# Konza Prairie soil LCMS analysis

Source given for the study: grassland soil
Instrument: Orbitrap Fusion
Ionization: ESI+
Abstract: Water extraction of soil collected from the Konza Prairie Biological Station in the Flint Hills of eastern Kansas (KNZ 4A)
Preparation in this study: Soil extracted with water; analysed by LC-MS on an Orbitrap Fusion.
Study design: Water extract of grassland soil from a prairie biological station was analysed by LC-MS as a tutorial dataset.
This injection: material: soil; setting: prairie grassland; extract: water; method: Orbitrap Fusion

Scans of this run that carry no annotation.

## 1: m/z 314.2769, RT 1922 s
296.260	11
282.153	14
267.928	11
186.087	14
163.043	10
152.076	18
149.936	40
148.943	54
136.097	11
135.092	13
123.029	12
122.091	12
111.012	11
109.040	31
96.932	16
95.060	12
91.919	62
90.892	100
84.947	9
82.912	16
81.011	12
70.939	18

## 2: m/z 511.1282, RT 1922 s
493.578	21
467.113	19
449.415	12
426.133	13
370.381	14
328.940	23
324.167	12
283.846	14
267.073	100
266.004	17
249.213	19
212.112	15
210.134	12
209.103	14
205.060	13
197.163	18
178.985	13
155.048	15
152.092	29
112.041	17
88.984	32
74.013	13

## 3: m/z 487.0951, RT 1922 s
455.179	14
426.963	9
362.834	15
356.038	43
340.075	21
268.044	9
265.319	17
242.978	77
229.179	9
219.194	13
215.079	75
198.140	23
197.011	47
190.981	12
168.893	17
167.934	41
164.997	12
150.934	10
146.990	10
139.972	100
127.059	10
120.893	9

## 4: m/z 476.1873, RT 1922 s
441.182	10
423.221	12
367.163	15
329.048	14
301.115	55
295.135	11
281.146	12
237.088	12
230.021	13
229.138	11
220.963	24
193.061	12
187.213	15
186.010	54
168.045	27
147.926	73
144.033	36
138.065	100
133.008	16
130.092	29
125.974	17
101.967	11

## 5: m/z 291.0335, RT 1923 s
288.996	100
270.962	36
251.063	4

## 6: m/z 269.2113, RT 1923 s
237.068	32
223.075	41
205.045	24
155.062	47
153.047	24
149.035	46
138.999	25
135.082	35
133.032	77
125.036	25
123.037	36
120.993	53
109.056	36
106.963	40
105.069	24
96.982	40
94.998	49
93.067	33
85.010	100
83.047	32
80.984	54
68.967	26

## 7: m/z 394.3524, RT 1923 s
376.208	6
362.216	9
359.242	4
331.022	3
317.200	4
302.105	3
284.789	3
271.041	3
250.150	5
226.952	3
195.008	12
177.038	9
151.086	11
133.058	49
112.842	3
106.948	7
88.994	100
86.922	4
85.064	20
70.996	21
68.982	4
56.910	20

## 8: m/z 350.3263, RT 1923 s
332.402	6
318.161	32
314.921	6
306.213	7
304.135	5
289.909	5
268.990	6
215.077	6
207.157	9
182.072	8
162.046	9
153.912	5
150.920	22
133.052	23
128.103	13
116.146	5
107.097	8
88.953	100
84.954	26
82.994	5
70.980	22
69.002	8

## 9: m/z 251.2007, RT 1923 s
233.246	34
218.959	94
207.043	23
191.034	60
186.985	21
159.080	25
146.983	27
141.003	53
134.996	20
133.081	40
122.979	26
118.965	57
111.049	23
109.049	35
106.966	42
104.974	100
93.089	29
84.975	26
83.004	27
81.089	60
67.034	41
57.009	35

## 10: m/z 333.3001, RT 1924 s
315.157	41
301.170	88
297.125	27
287.190	36
273.102	28
269.063	49
258.987	32
224.772	32
213.082	25
206.206	42
200.966	48
199.174	27
157.065	29
148.876	38
138.893	25
133.020	31
128.966	28
123.123	26
116.086	84
108.994	35
88.951	100
70.997	63

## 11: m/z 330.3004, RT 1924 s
298.082	40
263.185	35
253.226	32
245.270	49
235.141	34
225.002	36
151.041	37
148.916	81
147.180	33
141.089	33
137.125	40
123.068	54
110.995	40
109.146	87
96.970	86
95.116	100
90.906	95
85.003	42
82.970	72
81.012	81
70.986	49
68.958	63

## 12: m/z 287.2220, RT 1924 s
270.210	81
269.017	41
255.069	49
229.014	100
227.021	43
223.011	58
194.998	55
182.937	37
168.800	40
149.037	78
134.939	94
125.051	42
123.003	49
120.889	81
111.023	64
109.012	74
107.100	42
97.075	72
95.033	81
82.971	64
81.035	45
68.924	76
